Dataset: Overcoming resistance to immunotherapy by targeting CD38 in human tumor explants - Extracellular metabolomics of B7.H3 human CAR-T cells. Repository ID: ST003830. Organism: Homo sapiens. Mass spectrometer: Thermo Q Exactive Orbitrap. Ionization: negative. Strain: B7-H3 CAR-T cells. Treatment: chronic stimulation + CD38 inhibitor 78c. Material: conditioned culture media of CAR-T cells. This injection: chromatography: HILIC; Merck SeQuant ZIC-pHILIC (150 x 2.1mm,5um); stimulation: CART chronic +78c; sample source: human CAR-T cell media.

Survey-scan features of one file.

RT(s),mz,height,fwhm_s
294,88.040,4.1e5,59
294,279.039,3.8e5,16
294,231.044,3.8e5,41
294,156.066,3.3e5,76
294,218.054,3.3e5,32
294,112.077,3.0e5,25
294,385.071,3.0e5,17
295,112.040,2.3e6,38
295,173.095,1.9e6,15
295,273.072,8.7e5,53
295,164.060,3.4e5,18
297,393.112,2.8e6,28
297,435.134,8.5e5,14
297,154.947,8.1e5,5
297,274.128,7.9e5,57
297,156.075,7.0e5,14
297,229.098,5.1e5,10
297,725.195,5.1e5,41
297,317.051,3.5e5,33
297,164.129,3.3e5,9
297,479.160,2.8e5,59
298,196.052,5.0e5,24
298,170.997,3.2e5,72
299,245.077,2.1e6,17
299,542.127,1.4e6,23
299,258.061,1.4e6,32
299,197.009,5.0e5,25
300,518.127,1.9e6,23
300,173.009,8.6e5,30
300,203.111,4.3e5,31
300,312.094,4.1e5,26
301,132.057,1.0e6,6
301,353.049,6.9e5,8
301,192.066,4.9e5,28
302,525.066,3.0e5,20
303,188.986,1.1e6,20
303,244.119,4.3e5,22
303,645.254,2.9e5,29
306,228.051,5.4e5,44
306,435.063,4.7e5,13
307,644.251,1.0e6,29
309,130.051,1.1e6,28
309,100.040,8.7e5,20
309,224.090,7.9e5,33
309,82.954,4.6e5,15
309,317.068,4.5e5,18
309,135.066,3.8e5,16
309,135.045,3.0e5,29
310,91.016,5.8e5,8
310,172.098,3.3e5,54
312,91.037,2.9e6,6
312,144.066,2.8e6,29
312,196.028,8.7e5,36
312,91.029,6.9e5,6
312,91.035,6.5e5,13
313,293.143,1.8e6,37
313,367.082,7.3e5,13
313,91.046,3.7e5,11
314,195.013,7.9e5,23
314,293.051,7.8e5,16
314,391.081,5.7e5,13
314,182.046,5.6e5,26
314,241.035,5.0e5,36
315,190.077,2.1e6,13
315,72.993,1.2e6,16
315,226.083,4.4e5,15
315,209.084,4.4e5,13
315,172.987,3.8e5,10
315,136.028,3.5e5,17
315,167.046,3.3e5,25
316,107.036,2.6e6,5
316,157.013,2.3e6,16
316,132.056,1.1e6,6
316,145.052,1.1e6,5
316,121.052,1.0e6,7
316,133.996,9.9e5,14
316,163.062,9.5e5,10
316,175.047,8.1e5,14
316,171.067,7.0e5,6
316,148.051,6.8e5,8
316,210.973,6.4e5,7
316,392.173,4.8e5,7
316,152.006,4.5e5,11
316,162.056,3.9e5,92
316,288.950,3.6e5,10
316,225.044,3.6e5,7
316,232.119,3.5e5,37
318,413.084,3.0e6,44
318,137.024,6.1e5,34
318,197.005,3.3e5,15
318,299.041,3.2e5,23
318,197.056,2.9e5,37
320,98.025,1.3e6,71
320,552.164,9.3e5,14
320,296.100,4.4e5,13
320,507.202,3.7e5,15
321,91.044,1.7e6,14
321,263.051,3.9e5,17
321,399.057,3.1e5,22
322,142.051,1.8e6,41
322,110.024,1.7e6,38
322,75.009,9.8e5,29
322,160.061,7.4e5,16
322,140.035,4.5e5,93
322,288.108,4.4e5,15
322,152.035,4.1e5,17
322,147.049,2.9e5,13
323,216.087,1.6e6,44
323,257.030,1.1e6,33
323,247.045,8.2e5,44
323,130.077,6.1e5,16
323,150.023,5.0e5,24
324,166.054,2.2e6,241
324,107.036,1.6e6,5
324,217.052,1.3e6,16
324,353.049,8.2e5,5
324,435.134,7.3e5,7
324,121.052,6.9e5,6
324,247.062,6.5e5,10
324,145.052,6.0e5,5
324,274.074,5.3e5,8
324,124.040,4.7e5,33
324,157.051,3.5e5,3
325,302.056,2.5e6,9
325,302.068,1.5e6,11
325,111.009,1.1e6,16
325,390.157,8.9e5,18
325,130.047,8.2e5,8
325,130.069,6.5e5,10
325,144.030,6.1e5,29
325,190.051,5.5e5,17
325,99.009,5.2e5,18
325,130.125,4.8e5,8
325,215.082,4.0e5,16
325,344.062,3.8e5,11
325,223.028,3.7e5,6
325,222.134,2.9e5,13
326,278.124,1.1e6,13
326,139.051,1.0e6,48
326,448.163,1.0e6,10
326,183.006,8.9e5,11
326,165.040,7.7e5,26
326,207.077,4.7e5,17
326,301.072,4.4e5,15
326,84.045,4.3e5,32
326,347.043,4.2e5,19
326,173.026,3.9e5,14
326,265.057,3.1e5,9
328,172.958,2.1e6,41
328,328.981,1.2e6,15
328,185.093,1.1e6,15
328,130.103,7.9e5,15
329,130.081,2.2e6,14
329,130.127,1.3e6,11
329,250.007,9.4e5,13
329,130.071,8.7e5,11
329,237.061,5.0e5,10
329,169.098,4.3e5,69
329,238.083,3.7e5,22
329,133.095,3.7e5,10
329,264.026,3.4e5,15
329,256.046,3.2e5,29
329,83.014,2.9e5,13
330,130.095,1.5e6,14
330,256.093,4.2e5,16
330,409.025,2.8e5,18
331,131.084,2.9e6,17
331,103.015,1.7e6,10
331,283.164,8.4e5,18
331,225.051,4.9e5,14
331,463.072,4.5e5,25
331,327.101,3.3e5,15
332,263.023,2.0e6,21
332,170.079,1.2e6,14
332,136.101,1.0e6,15
332,85.029,6.0e5,11
332,156.103,6.0e5,29
332,158.082,5.7e5,24
332,208.077,3.3e5,8
332,324.093,3.2e5,9
332,289.056,3.1e5,22
333,154.947,6.3e5,53
333,238.127,4.8e5,29
333,258.920,4.5e5,49
333,183.030,4.1e5,32
333,155.046,3.7e5,26
334,224.092,1.1e6,9
334,463.035,6.2e5,28
334,242.139,4.1e5,14
334,180.103,4.1e5,8
336,131.093,1.2e6,21
336,298.989,1.1e6,6
336,198.150,9.5e5,15
336,167.046,3.1e5,10
337,130.048,1.0e6,15
337,89.002,8.5e5,15
337,242.101,2.8e5,7
338,89.033,7.5e5,9
338,188.077,3.3e5,23
339,187.048,3.0e6,9
339,201.057,1.9e6,38
339,169.062,7.8e5,41
340,200.061,5.4e5,39
340,198.954,3.9e5,40
341,103.040,2.3e6,52
341,123.056,2.1e6,15
341,187.032,1.5e6,25
341,127.004,4.7e5,25
341,113.035,3.0e5,15
343,310.096,7.9e5,36
343,130.051,5.0e5,21
343,231.068,2.9e5,20
344,135.066,3.2e5,14
344,269.094,2.9e5,16
346,116.035,5.4e5,16
346,84.009,3.6e5,39
347,89.002,7.0e5,7
348,162.960,3.2e5,32
349,333.091,6.1e5,44
349,186.054,5.9e5,13
351,187.033,2.3e6,22
351,71.014,1.3e6,34
351,130.095,1.1e6,19
351,187.109,4.3e5,19
351,194.906,3.2e5,46
352,261.078,1.1e6,16
352,130.126,6.3e5,11
352,233.083,5.2e5,19
353,128.072,7.0e5,39
353,256.028,3.5e5,33
354,246.066,1.1e6,14
354,232.924,8.4e5,6
354,130.047,8.4e5,7
354,173.957,4.1e5,11
355,170.080,6.7e5,14
355,130.070,6.3e5,8
356,245.030,3.0e6,38
356,132.091,2.7e6,18
356,269.979,1.6e6,21
356,348.953,9.5e5,18
356,89.002,8.2e5,10
356,130.102,8.0e5,7
356,155.001,7.4e5,10
356,89.029,7.4e5,10
356,237.005,5.5e5,21
356,272.972,4.9e5,31
356,176.028,3.9e5,11
356,115.076,3.3e5,39
356,239.140,3.2e5,60
357,130.104,6.9e5,9
357,89.035,6.6e5,3
357,340.051,4.5e5,15
357,307.056,4.0e5,24
359,244.063,3.1e6,42
359,287.989,1.2e6,19
359,294.993,1.0e6,19
359,271.975,8.4e5,16
359,231.048,7.6e5,21
359,198.040,6.9e5,45
359,366.963,6.8e5,24
359,189.004,4.6e5,14
359,372.970,4.4e5,21
359,215.067,4.3e5,8
359,230.052,4.2e5,34
359,402.072,4.0e5,19
359,236.008,3.6e5,26
359,299.057,3.5e5,22
359,187.026,3.4e5,18
360,172.025,1.3e6,33
360,226.996,9.4e5,16
360,133.031,8.2e5,21
360,130.072,7.5e5,9
360,89.015,7.1e5,9
360,136.101,6.1e5,17
360,80.012,4.3e5,10
360,187.013,3.9e5,14
360,290.982,3.2e5,17
361,130.083,2.9e6,13
361,116.072,2.1e6,13
361,293.033,1.3e6,15
361,275.057,1.3e6,24
361,178.072,1.2e6,13
361,403.068,1.1e6,16
361,130.127,8.3e5,14
361,359.079,7.3e5,26
361,121.029,7.0e5,50
361,261.042,7.0e5,26
361,261.061,6.6e5,28
361,186.053,6.3e5,13
361,219.077,6.1e5,25
361,130.097,5.9e5,21
361,130.103,5.5e5,8
361,151.061,5.2e5,19
361,186.972,4.9e5,32
361,254.015,4.6e5,18
361,228.993,4.2e5,19
361,172.018,4.1e5,46
361,346.095,3.3e5,10
361,288.053,3.3e5,9
361,169.014,3.2e5,22
362,145.014,2.6e6,32
362,306.054,2.2e6,22
362,327.100,9.5e5,19
362,243.067,7.9e5,42
362,267.073,6.4e5,18
362,192.002,6.2e5,21
362,176.092,5.9e5,11
362,243.031,5.3e5,38
362,161.009,4.4e5,33
363,367.068,5.7e5,13
363,301.020,4.5e5,16
363,123.902,4.1e5,88
364,262.097,2.1e6,11
364,337.041,8.8e5,30
364,289.985,4.3e5,17
364,163.025,3.2e5,42
365,187.035,2.5e6,25
365,364.052,9.8e5,25
365,187.059,5.1e5,37
365,290.040,5.1e5,30
365,367.015,4.1e5,30
365,277.056,3.6e5,14
365,375.074,3.2e5,23
367,155.002,1.0e6,18
367,206.067,5.6e5,25
367,218.067,4.5e5,34
368,191.019,1.5e6,38
369,89.047,1.0e6,23
369,201.039,3.7e5,48
370,385.025,1.1e6,26
370,89.033,8.1e5,11
370,187.025,4.3e5,30
370,187.061,3.0e5,13
372,142.998,3.0e6,11
372,429.154,4.8e5,15
373,116.024,3.5e5,42
373,384.029,2.9e5,21
375,187.053,1.3e6,24
375,186.036,8.3e5,33
375,128.029,7.6e5,10
375,319.078,5.8e5,21
375,190.035,3.8e5,38
376,298.989,2.6e6,10
376,192.998,2.6e6,68
376,293.033,1.9e6,10
376,225.064,1.4e6,21
376,288.041,1.0e6,22
376,223.009,6.7e5,23
376,232.924,5.7e5,6
377,129.019,2.4e6,79
377,354.107,1.2e6,15
377,302.000,4.5e5,22
378,89.047,1.2e6,9
378,116.050,1.1e6,16
378,233.030,8.9e5,31
378,100.040,6.2e5,22
378,142.066,3.3e5,18
378,148.991,3.0e5,8
378,204.080,2.9e5,18
379,211.008,8.7e5,41
379,322.041,5.6e5,23
379,201.088,4.7e5,21
379,240.049,3.2e5,31
380,186.037,7.5e5,7
380,112.988,4.2e5,23
380,285.085,4.1e5,15
380,187.071,3.9e5,24
381,99.009,9.4e5,34
381,321.065,9.0e5,25
381,257.077,2.9e5,29
381,165.991,2.8e5,29
383,229.083,1.8e6,46
383,103.040,1.1e6,29
383,128.030,8.6e5,18
384,114.024,1.8e6,52
384,158.061,6.1e5,24
384,303.055,5.3e5,29
384,188.036,4.9e5,25
384,925.721,4.5e5,34
384,219.076,4.0e5,7
385,149.043,2.9e5,11
386,161.009,2.8e5,7
387,89.047,7.8e5,9
387,222.011,7.1e5,9
387,323.041,7.0e5,15
387,89.030,6.8e5,10
387,162.056,3.5e5,10
388,112.040,2.9e5,14
390,279.059,2.7e6,23
390,89.022,2.7e6,9
390,171.027,3.1e5,14
390,207.013,3.0e5,6
391,128.040,1.0e6,32
391,283.068,4.2e5,15
391,371.121,3.4e5,7
392,225.024,9.5e5,13
392,128.030,8.3e5,24
392,147.047,5.5e5,18
392,251.094,3.3e5,8
392,113.035,2.9e5,15
